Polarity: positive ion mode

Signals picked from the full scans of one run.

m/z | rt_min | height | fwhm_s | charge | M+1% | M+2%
440.002 | 4.89 | 4.2e1 | 6 | - | - | -
499.067 | 4.89 | 4.2e1 | 4 | - | - | -
745.079 | 4.89 | 3.9e1 | 4 | - | - | -
1044.210 | 4.89 | 3.6e1 | 4 | - | - | -
987.194 | 4.90 | 1.3e2 | 4 | 1 | 54 | 23
1078.160 | 4.90 | 1.3e2 | 4 | 1 | 94 | 35
1073.151 | 4.90 | 1.2e2 | 4 | - | - | -
1038.259 | 4.90 | 1.1e2 | 4 | 1 | 53 | -
665.123 | 4.90 | 9.4e1 | 4 | - | - | -
545.116 | 4.90 | 9.0e1 | 4 | - | - | -
413.007 | 4.90 | 7.9e1 | 4 | - | - | -
531.101 | 4.90 | 7.3e1 | 3 | - | - | -
1413.235 | 4.90 | 7.0e1 | 4 | - | - | -
369.093 | 4.90 | 6.9e1 | 4 | - | - | -
1399.218 | 4.90 | 6.4e1 | 3 | - | - | -
696.157 | 4.90 | 5.4e1 | 4 | - | - | -
589.107 | 4.90 | 5.3e1 | 4 | - | - | -
700.627 | 4.90 | 5.3e1 | 3 | - | - | -
695.143 | 4.90 | 5.3e1 | 3 | - | - | -
1048.197 | 4.90 | 5.2e1 | 5 | - | - | -
701.138 | 4.90 | 4.6e1 | 4 | - | - | -
367.008 | 4.90 | 3.8e1 | 5 | - | - | -
1089.151 | 4.90 | 3.7e1 | 4 | 1 | 68 | 44
1058.133 | 4.90 | 3.7e1 | 2 | - | - | -
356.074 | 4.90 | 3.4e1 | 7 | - | - | -
513.087 | 4.90 | 1.3e2 | 5 | - | - | -
503.114 | 4.90 | 9.0e1 | 5 | - | - | -
207.290 | 4.90 | 8.4e1 | 3 | - | - | -
1019.218 | 4.90 | 7.7e1 | 5 | 1 | 46 | -
147.042 | 4.90 | 6.9e1 | 4 | - | - | -
650.112 | 4.90 | 6.0e1 | 4 | - | - | -
373.076 | 4.90 | 6.0e1 | 4 | - | - | -
663.114 | 4.90 | 5.7e1 | 5 | 1 | 57 | -
601.058 | 4.90 | 5.6e1 | 4 | 1 | 51 | -
547.131 | 4.90 | 4.8e1 | 4 | - | - | -
1044.194 | 4.90 | 3.2e1 | 4 | - | - | -
229.974 | 4.91 | 6.9e1 | 7 | - | - | -
351.010 | 4.91 | 6.6e1 | 7 | - | - | -
739.079 | 4.91 | 6.5e1 | 4 | - | - | -
815.160 | 4.91 | 5.8e1 | 5 | - | - | -
1061.148 | 4.91 | 5.2e1 | 3 | - | - | -
251.183 | 4.91 | 4.6e1 | 9 | - | - | -
469.177 | 4.92 | 9.5e1 | 5 | 1 | 26 | -
327.062 | 4.92 | 6.1e1 | 9 | - | - | -
457.106 | 4.92 | 5.4e1 | 4 | - | - | -
464.205 | 4.92 | 5.4e1 | 4 | - | - | -
257.099 | 4.92 | 5.2e1 | 5 | - | - | -
179.068 | 4.92 | 4.8e1 | 4 | - | - | -
450.191 | 4.93 | 9.2e1 | 4 | - | - | -
365.163 | 4.93 | 6.1e1 | 3 | - | - | -
141.957 | 4.95 | 5.9e1 | 4 | - | - | -
366.049 | 4.96 | 3.3e1 | 5 | - | - | -
733.072 | 4.96 | 6.2e1 | 6 | - | - | -
738.084 | 4.96 | 5.0e1 | 5 | - | - | -
363.063 | 4.97 | 1.4e2 | 4 | - | - | -
745.067 | 4.97 | 4.8e1 | 2 | - | - | -
1073.133 | 4.97 | 4.2e1 | 4 | - | - | -
600.048 | 4.97 | 3.3e1 | 8 | - | - | -
527.091 | 4.97 | 3.2e1 | 4 | - | - | -
365.040 | 4.98 | 1.4e2 | 10 | - | - | -
372.122 | 4.98 | 8.5e1 | 4 | - | - | -
207.414 | 4.98 | 6.6e1 | 3 | - | - | -
326.055 | 4.98 | 4.8e1 | 4 | - | - | -
732.069 | 4.98 | 3.9e1 | 5 | - | - | -
402.997 | 4.98 | 3.7e1 | 5 | - | - | -
339.067 | 4.99 | 1.2e2 | 9 | - | - | -
393.996 | 4.99 | 9.0e1 | 3 | - | - | -
209.068 | 4.99 | 8.0e1 | 3 | - | - | -
355.063 | 4.99 | 4.8e1 | 3 | - | - | -
379.035 | 5.00 | 1.3e2 | 11 | - | - | -
364.059 | 5.00 | 3.3e1 | 4 | - | - | -
182.188 | 5.07 | 7.4e1 | 4 | - | - | -
191.033 | 5.07 | 6.1e1 | 5 | - | - | -
335.057 | 5.12 | 5.6e1 | 5 | - | - | -
102.012 | 5.15 | 4.6e1 | 14 | - | - | -
237.106 | 5.18 | 3.3e1 | 4 | - | - | -
143.037 | 5.18 | 3.2e1 | 9 | - | - | -
222.096 | 5.21 | 1.2e2 | 4 | - | - | -
384.143 | 5.21 | 7.1e1 | 5 | - | - | -
518.022 | 5.21 | 4.3e1 | 5 | - | - | -
204.085 | 5.21 | 3.2e1 | 3 | - | - | -
188.107 | 5.22 | 6.2e1 | 6 | - | - | -
238.091 | 5.22 | 5.8e1 | 5 | - | - | -
400.136 | 5.23 | 4.5e1 | 6 | - | - | -
235.018 | 5.24 | 3.2e1 | 3 | - | - | -
472.150 | 5.26 | 5.3e1 | 5 | - | - | -
111.982 | 5.26 | 4.5e1 | 16 | - | - | -
502.164 | 5.28 | 3.9e1 | 6 | - | - | -
783.298 | 5.31 | 3.3e1 | 5 | - | - | -
141.958 | 5.33 | 7.9e1 | 68 | - | - | -
159.962 | 5.33 | 3.2e1 | 12 | - | - | -
647.115 | 5.34 | 4.2e1 | 2 | - | - | -
335.056 | 5.34 | 3.6e1 | 6 | 1 | 28 | -
237.112 | 5.34 | 3.4e1 | 5 | - | - | -
839.320 | 5.34 | 5.4e1 | 4 | - | - | -
143.040 | 5.34 | 3.2e1 | 12 | - | - | -
154.991 | 5.35 | 4.6e1 | 8 | - | - | -
502.165 | 5.42 | 1.0e2 | 6 | - | - | -
102.013 | 5.42 | 5.0e1 | 16 | - | - | -
149.952 | 5.43 | 3.6e1 | 31 | - | - | -
647.110 | 5.45 | 4.1e1 | 6 | - | - | -
154.988 | 5.50 | 4.1e1 | 16 | - | - | -
102.011 | 5.60 | 5.0e1 | 8 | - | - | -
182.969 | 5.65 | 3.3e1 | 3 | - | - | -
186.955 | 5.67 | 8.3e1 | 66 | - | - | -
102.013 | 5.69 | 5.8e1 | 19 | - | - | -
111.982 | 5.70 | 3.8e1 | 30 | - | - | -
202.124 | 5.71 | 1.2e2 | 6 | - | - | -
207.154 | 5.72 | 3.3e1 | 6 | - | - | -
369.111 | 5.75 | 7.6e1 | 8 | 1 | 29 | -
809.316 | 5.75 | 6.7e1 | 8 | - | - | -
309.221 | 5.75 | 5.8e1 | 8 | - | - | -
149.953 | 5.80 | 3.8e1 | 19 | - | - | -
154.990 | 5.86 | 3.2e1 | 4 | - | - | -
533.035 | 5.89 | 3.9e1 | 8 | - | - | -
875.271 | 5.90 | 6.7e1 | 6 | 1 | 35 | -
335.053 | 5.90 | 3.4e1 | 8 | - | - | -
202.122 | 5.91 | 1.3e2 | 8 | - | - | -
138.126 | 5.91 | 1.1e2 | 8 | 1 | 11 | -
218.102 | 5.91 | 9.7e1 | 7 | - | - | -
434.071 | 5.91 | 6.2e1 | 7 | - | - | -
516.058 | 5.92 | 3.8e1 | 7 | - | - | -
531.044 | 5.92 | 3.3e1 | 3 | - | - | -
532.037 | 5.93 | 1.4e2 | 7 | - | - | -
422.119 | 5.93 | 9.4e1 | 8 | - | - | -
502.072 | 5.93 | 5.1e1 | 5 | - | - | -
453.067 | 5.94 | 3.3e1 | 6 | - | - | -
252.105 | 5.95 | 1.1e2 | 9 | - | - | -
536.032 | 5.95 | 3.8e1 | 6 | 1 | 29 | -
154.988 | 5.98 | 3.3e1 | 4 | - | - | -
414.158 | 5.99 | 9.6e1 | 3 | 1 | 16 | -
154.985 | 6.02 | 4.1e1 | 3 | - | - | -
102.014 | 6.10 | 4.7e1 | 15 | - | - | -
154.988 | 6.10 | 4.1e1 | 7 | - | - | -
154.987 | 6.22 | 4.9e1 | 25 | - | - | -
111.983 | 6.23 | 4.8e1 | 9 | - | - | -
102.012 | 6.24 | 5.6e1 | 16 | - | - | -
543.200 | 6.33 | 1.2e2 | 9 | - | - | -
525.188 | 6.34 | 7.4e1 | 8 | 1 | 30 | -
111.981 | 6.35 | 4.0e1 | 11 | - | - | -
596.115 | 6.36 | 3.8e1 | 6 | - | - | -
141.958 | 6.37 | 7.5e1 | 20 | - | - | -
128.952 | 6.38 | 7.5e1 | 9 | - | - | -
158.001 | 6.49 | 1.2e2 | 170 | - | - | -
151.949 | 6.52 | 3.8e1 | 9 | - | - | -
149.952 | 6.59 | 5.8e1 | 47 | - | - | -
111.985 | 6.59 | 3.4e1 | 8 | - | - | -
143.036 | 6.61 | 3.2e1 | 14 | - | - | -
169.979 | 6.62 | 3.2e1 | 5 | - | - | -
102.013 | 6.63 | 4.5e1 | 10 | - | - | -
154.992 | 6.67 | 3.7e1 | 8 | - | - | -
151.952 | 6.67 | 3.5e1 | 4 | - | - | -
111.985 | 6.70 | 4.5e1 | 8 | - | - | -
130.007 | 6.74 | 8.1e1 | 126 | - | - | -
111.981 | 6.76 | 4.1e1 | 17 | - | - | -
141.958 | 6.77 | 7.4e1 | 23 | - | - | -
182.980 | 6.79 | 3.2e1 | 4 | - | - | -
102.015 | 6.81 | 4.4e1 | 11 | - | - | -
169.974 | 6.81 | 3.3e1 | 22 | - | - | -
186.955 | 6.83 | 8.7e1 | 61 | - | - | -
151.950 | 6.93 | 3.5e1 | 20 | - | - | -
154.987 | 6.96 | 4.7e1 | 26 | - | - | -
111.980 | 6.98 | 3.9e1 | 4 | - | - | -
149.954 | 6.99 | 5.2e1 | 3 | - | - | -
159.961 | 7.01 | 3.5e1 | 11 | - | - | -
149.951 | 7.04 | 6.1e1 | 16 | - | - | -
111.984 | 7.08 | 4.1e1 | 7 | - | - | -
111.981 | 7.09 | 3.6e1 | 4 | - | - | -
171.990 | 7.13 | 3.3e1 | 9 | - | - | -
111.980 | 7.15 | 4.0e1 | 2 | - | - | -
102.010 | 7.16 | 3.9e1 | 4 | - | - | -
130.007 | 7.20 | 8.3e1 | 204 | - | - | -
102.012 | 7.29 | 4.2e1 | 10 | - | - | -
154.990 | 7.30 | 4.3e1 | 5 | - | - | -
141.958 | 7.31 | 7.4e1 | 53 | - | - | -
151.949 | 7.31 | 3.8e1 | 6 | - | - | -
169.976 | 7.31 | 3.2e1 | 41 | - | - | -
156.970 | 7.33 | 3.3e1 | 3 | - | - | -
154.988 | 7.36 | 4.3e1 | 18 | - | - | -
111.982 | 7.37 | 3.8e1 | 13 | - | - | -
102.506 | 7.40 | 3.5e1 | 55 | - | - | -
102.014 | 7.46 | 4.8e1 | 6 | - | - | -
171.990 | 7.47 | 3.4e1 | 45 | - | - | -
128.950 | 7.51 | 9.5e1 | 287 | 1 | 9 | -
111.982 | 7.54 | 4.4e1 | 20 | - | - | -
102.508 | 7.60 | 3.6e1 | 12 | - | - | -
151.950 | 7.63 | 3.2e1 | 17 | - | - | -
111.979 | 7.78 | 3.3e1 | 4 | - | - | -
182.972 | 7.79 | 3.7e1 | 5 | - | - | -
169.976 | 7.79 | 3.6e1 | 7 | - | - | -
151.951 | 7.81 | 3.6e1 | 8 | - | - | -
169.974 | 7.90 | 3.2e1 | 5 | - | - | -
154.990 | 7.91 | 3.4e1 | 4 | - | - | -
111.983 | 7.93 | 4.8e1 | 55 | - | - | -
154.987 | 7.96 | 5.1e1 | 13 | - | - | -
102.012 | 8.00 | 4.6e1 | 32 | - | - | -
482.217 | 8.02 | 3.8e1 | 10 | - | - | -
186.955 | 8.03 | 1.0e2 | 125 | - | - | -
169.977 | 8.10 | 3.5e1 | 15 | - | - | -
151.949 | 8.12 | 3.3e1 | 22 | - | - | -
141.958 | 8.15 | 7.2e1 | 55 | - | - | -
149.952 | 8.17 | 5.9e1 | 28 | - | - | -
130.965 | 8.18 | 1.1e2 | 312 | - | - | -
228.193 | 8.18 | 5.5e1 | 11 | - | - | -
151.947 | 8.23 | 3.5e1 | 6 | - | - | -
154.988 | 8.25 | 4.2e1 | 5 | - | - | -
102.010 | 8.25 | 3.4e1 | 10 | - | - | -
182.971 | 8.27 | 4.4e1 | 4 | - | - | -
154.982 | 8.31 | 4.2e1 | 3 | - | - | -
228.190 | 8.33 | 3.7e1 | 4 | - | - | -
151.952 | 8.35 | 3.8e1 | 9 | - | - | -
102.014 | 8.38 | 4.8e1 | 16 | - | - | -
151.948 | 8.38 | 3.2e1 | 7 | - | - | -
158.001 | 8.39 | 1.0e2 | 149 | - | - | -
228.193 | 8.41 | 3.6e1 | 6 | - | - | -
169.975 | 8.42 | 3.3e1 | 29 | - | - | -
154.985 | 8.44 | 5.2e1 | 4 | - | - | -
154.989 | 8.49 | 4.0e1 | 13 | - | - | -
151.949 | 8.59 | 3.8e1 | 10 | - | - | -
171.990 | 8.68 | 3.7e1 | 7 | - | - | -
154.986 | 8.72 | 4.9e1 | 33 | - | - | -
111.980 | 8.73 | 3.6e1 | 6 | - | - | -
153.951 | 8.73 | 3.4e1 | 16 | - | - | -
151.949 | 8.74 | 4.3e1 | 5 | - | - | -
267.119 | 8.90 | 8.5e1 | 12 | - | - | -
409.156 | 8.90 | 6.7e1 | 20 | - | - | -
425.128 | 8.90 | 5.1e1 | 7 | - | - | -
404.200 | 8.91 | 1.3e2 | 15 | 1 | 31 | -
281.096 | 8.91 | 4.7e1 | 12 | - | - | -
105.069 | 8.92 | 1.4e2 | 14 | - | - | -
432.231 | 8.93 | 9.6e1 | 15 | 1 | 35 | -
369.165 | 8.93 | 3.5e1 | 16 | - | - | -
113.963 | 8.94 | 1.1e2 | 156 | - | - | -
474.240 | 8.94 | 1.0e2 | 10 | - | - | -
121.063 | 8.94 | 8.2e1 | 17 | - | - | -
486.087 | 8.94 | 5.3e1 | 4 | - | - | -
487.095 | 8.94 | 3.4e1 | 5 | - | - | -
466.214 | 8.95 | 6.0e1 | 6 | - | - | -
111.983 | 8.95 | 3.9e1 | 14 | - | - | -
169.975 | 8.95 | 3.2e1 | 11 | - | - | -
419.221 | 8.97 | 6.7e1 | 26 | - | - | -
466.215 | 9.03 | 3.9e1 | 20 | - | - | -
474.247 | 9.04 | 8.8e1 | 6 | 1 | 25 | -
111.983 | 9.04 | 4.1e1 | 40 | - | - | -
404.204 | 9.06 | 8.3e1 | 7 | - | - | -
102.014 | 9.07 | 4.5e1 | 7 | - | - | -
389.184 | 9.08 | 4.0e1 | 9 | - | - | -
425.133 | 9.08 | 3.7e1 | 7 | - | - | -
267.118 | 9.10 | 5.5e1 | 15 | 1 | 15 | -
432.235 | 9.13 | 7.4e1 | 11 | - | - | -
474.241 | 9.17 | 6.3e1 | 10 | - | - | -
151.949 | 9.20 | 4.7e1 | 25 | - | - | -
432.230 | 9.25 | 5.4e1 | 15 | - | - | -
102.011 | 9.26 | 3.5e1 | 4 | - | - | -
186.955 | 9.27 | 9.6e1 | 9 | - | - | -
419.215 | 9.28 | 5.2e1 | 6 | - | - | -
242.280 | 9.30 | 5.5e1 | 6 | - | - | -
149.952 | 9.31 | 7.8e1 | 66 | - | - | -
169.975 | 9.32 | 3.9e1 | 37 | - | - | -
409.159 | 9.32 | 3.8e1 | 12 | - | - | -
474.237 | 9.33 | 5.1e1 | 3 | - | - | -
267.116 | 9.37 | 4.0e1 | 5 | - | - | -
474.243 | 9.38 | 5.2e1 | 5 | - | - | -
186.956 | 9.39 | 8.9e1 | 13 | - | - | -
242.279 | 9.39 | 4.5e1 | 7 | - | - | -
409.161 | 9.41 | 4.2e1 | 6 | - | - | -
389.173 | 9.42 | 3.3e1 | 4 | - | - | -
151.948 | 9.49 | 4.5e1 | 15 | - | - | -
149.954 | 9.51 | 7.9e1 | 6 | - | - | -
141.959 | 9.57 | 6.5e1 | 43 | - | - | -
242.278 | 9.58 | 3.2e1 | 4 | - | - | -
153.949 | 9.61 | 4.5e1 | 51 | - | - | -
154.984 | 9.61 | 4.4e1 | 4 | - | - | -
121.958 | 9.61 | 4.2e1 | 49 | - | - | -
151.952 | 9.71 | 4.5e1 | 7 | - | - | -
186.955 | 9.76 | 8.8e1 | 56 | - | - | -
242.280 | 9.80 | 3.7e1 | 6 | - | - | -
128.950 | 9.83 | 7.7e1 | 65 | - | - | -
151.950 | 9.83 | 5.7e1 | 24 | - | - | -
171.986 | 9.88 | 3.2e1 | 17 | - | - | -
154.989 | 9.92 | 3.9e1 | 10 | - | - | -
141.960 | 9.95 | 6.1e1 | 42 | - | - | -
141.957 | 9.96 | 6.2e1 | 9 | - | - | -
191.177 | 9.99 | 3.8e1 | 11 | - | - | -
111.981 | 9.99 | 3.6e1 | 14 | - | - | -
153.952 | 10.01 | 4.7e1 | 12 | - | - | -
135.115 | 10.02 | 3.9e1 | 19 | - | - | -
346.291 | 10.04 | 7.5e1 | 11 | 1 | 22 | -
390.316 | 10.10 | 4.8e1 | 18 | - | - | -
376.298 | 10.11 | 3.2e1 | 5 | - | - | -
381.258 | 10.12 | 3.7e1 | 2 | 1 | 35 | -
154.990 | 10.12 | 3.3e1 | 5 | - | - | -
111.984 | 10.13 | 3.8e1 | 37 | - | - | -
346.289 | 10.15 | 5.2e1 | 11 | - | - | -
139.987 | 10.15 | 4.1e1 | 55 | - | - | -
171.990 | 10.19 | 3.3e1 | 5 | - | - | -
354.281 | 10.28 | 6.4e1 | 6 | - | - | -
154.989 | 10.31 | 4.1e1 | 8 | - | - | -
354.279 | 10.33 | 6.3e1 | 27 | - | - | -
121.958 | 10.37 | 3.7e1 | 11 | - | - | -
346.286 | 10.39 | 4.3e1 | 4 | - | - | -
153.948 | 10.44 | 4.6e1 | 26 | - | - | -
151.948 | 10.47 | 5.5e1 | 4 | - | - | -
154.987 | 10.48 | 3.7e1 | 8 | - | - | -
151.949 | 10.49 | 5.6e1 | 22 | - | - | -
186.958 | 10.50 | 7.5e1 | 3 | - | - | -
154.987 | 10.55 | 3.7e1 | 4 | - | - | -
130.007 | 10.63 | 6.8e1 | 38 | - | - | -
121.958 | 10.63 | 4.2e1 | 54 | - | - | -
186.958 | 10.65 | 8.0e1 | 6 | - | - | -
153.950 | 10.66 | 5.0e1 | 13 | - | - | -
154.988 | 10.66 | 4.1e1 | 12 | - | - | -
141.959 | 10.72 | 6.4e1 | 34 | - | - | -
171.985 | 10.75 | 4.0e1 | 4 | - | - | -
139.987 | 10.76 | 4.0e1 | 26 | - | - | -
111.519 | 10.79 | 3.4e1 | 33 | - | - | -
186.958 | 10.80 | 7.3e1 | 8 | - | - | -
184.983 | 10.81 | 3.4e1 | 10 | - | - | -
154.989 | 10.83 | 3.6e1 | 9 | - | - | -
368.297 | 10.83 | 3.3e1 | 18 | - | - | -
130.964 | 10.84 | 6.3e1 | 47 | - | - | -
354.283 | 10.87 | 5.0e1 | 4 | 1 | 35 | -
354.278 | 10.87 | 5.5e1 | 9 | - | - | -
153.949 | 10.97 | 4.9e1 | 40 | - | - | -
186.956 | 11.00 | 6.1e1 | 5 | - | - | -
141.922 | 11.00 | 3.4e1 | 7 | - | - | -
171.984 | 11.01 | 3.6e1 | 12 | - | - | -
128.951 | 11.05 | 5.2e1 | 31 | - | - | -
154.988 | 11.05 | 3.6e1 | 3 | - | - | -
102.017 | 11.08 | 4.3e1 | 6 | - | - | -
101.070 | 11.08 | 3.4e1 | 27 | - | - | -
182.952 | 11.12 | 3.2e1 | 6 | - | - | -
184.982 | 11.14 | 3.8e1 | 4 | - | - | -
154.985 | 11.16 | 4.6e1 | 3 | - | - | -
171.981 | 11.19 | 3.3e1 | 5 | - | - | -
186.959 | 11.20 | 7.4e1 | 8 | - | - | -
115.965 | 11.30 | 3.3e1 | 20 | - | - | -
141.958 | 11.31 | 5.7e1 | 24 | - | - | -
154.987 | 11.32 | 3.7e1 | 12 | - | - | -
182.955 | 11.34 | 3.6e1 | 8 | - | - | -
158.960 | 11.38 | 1.3e2 | 68 | - | - | -
154.991 | 11.38 | 3.4e1 | 5 | - | - | -
130.007 | 11.42 | 6.0e1 | 39 | - | - | -
153.950 | 11.45 | 4.7e1 | 3 | - | - | -
186.956 | 11.46 | 6.1e1 | 18 | - | - | -
141.960 | 11.46 | 5.5e1 | 5 | - | - | -
153.952 | 11.51 | 4.9e1 | 3 | - | - | -
184.981 | 11.52 | 4.2e1 | 8 | - | - | -
186.960 | 11.53 | 6.3e1 | 6 | - | - | -
335.272 | 11.53 | 3.3e1 | 7 | - | - | -
130.962 | 11.54 | 4.0e1 | 13 | - | - | -
180.951 | 11.54 | 3.3e1 | 10 | - | - | -
139.925 | 11.55 | 3.9e1 | 6 | - | - | -
190.977 | 11.56 | 3.3e1 | 17 | - | - | -
158.001 | 11.58 | 8.5e1 | 101 | - | - | -
141.957 | 11.61 | 5.6e1 | 10 | 1 | 11 | -
153.950 | 11.62 | 5.9e1 | 24 | - | - | -
121.958 | 11.62 | 4.1e1 | 19 | - | - | -
186.957 | 11.63 | 6.1e1 | 13 | - | - | -
110.017 | 11.66 | 5.4e1 | 367 | - | - | -
128.952 | 11.66 | 3.8e1 | 11 | - | - | -
141.958 | 11.73 | 4.6e1 | 13 | - | - | -
498.391 | 11.75 | 3.5e1 | 7 | - | - | -
616.450 | 11.79 | 3.5e1 | 12 | - | - | -
572.433 | 11.80 | 6.7e1 | 10 | - | - | -
396.332 | 11.80 | 4.7e1 | 5 | - | - | -
186.961 | 11.82 | 5.9e1 | 5 | - | - | -
184.980 | 11.84 | 4.3e1 | 4 | - | - | -
366.316 | 11.85 | 5.1e1 | 11 | - | - | -
335.273 | 11.86 | 5.8e1 | 16 | - | - | -
572.426 | 11.86 | 5.9e1 | 6 | - | - | -
529.407 | 11.86 | 3.5e1 | 16 | - | - | -
542.413 | 11.87 | 3.2e1 | 7 | - | - | -
423.327 | 11.88 | 3.4e1 | 9 | - | - | -
440.354 | 11.89 | 9.0e1 | 12 | 1 | 31 | -
498.389 | 11.90 | 4.6e1 | 7 | - | - | -
616.457 | 11.90 | 3.9e1 | 7 | - | - | -
128.950 | 11.91 | 3.2e1 | 26 | - | - | -
139.923 | 11.91 | 3.7e1 | 24 | - | - | -
186.961 | 11.97 | 6.2e1 | 6 | - | - | -
379.301 | 11.98 | 5.0e1 | 24 | - | - | -
401.282 | 11.99 | 4.1e1 | 5 | - | - | -
423.324 | 11.99 | 3.8e1 | 6 | - | - | -
445.308 | 12.01 | 3.6e1 | 6 | - | - | -
396.325 | 12.02 | 5.7e1 | 19 | - | - | -
380.319 | 12.02 | 3.2e1 | 11 | - | - | -
484.376 | 12.04 | 1.2e2 | 19 | - | - | -
184.984 | 12.04 | 5.4e1 | 12 | - | - | -
529.412 | 12.05 | 3.9e1 | 10 | - | - | -
143.960 | 12.05 | 3.9e1 | 33 | - | - | -
366.315 | 12.06 | 4.3e1 | 3 | - | - | -
182.964 | 12.07 | 4.8e1 | 4 | - | - | -
542.424 | 12.07 | 4.5e1 | 4 | - | - | -
485.380 | 12.07 | 4.3e1 | 25 | - | - | -
153.950 | 12.09 | 5.2e1 | 16 | - | - | -
528.402 | 12.10 | 9.8e1 | 26 | - | - | -
454.369 | 12.10 | 6.0e1 | 22 | - | - | -
151.947 | 12.13 | 6.0e1 | 6 | - | - | -
542.416 | 12.13 | 4.3e1 | 15 | - | - | -
139.924 | 12.13 | 4.3e1 | 55 | - | - | -
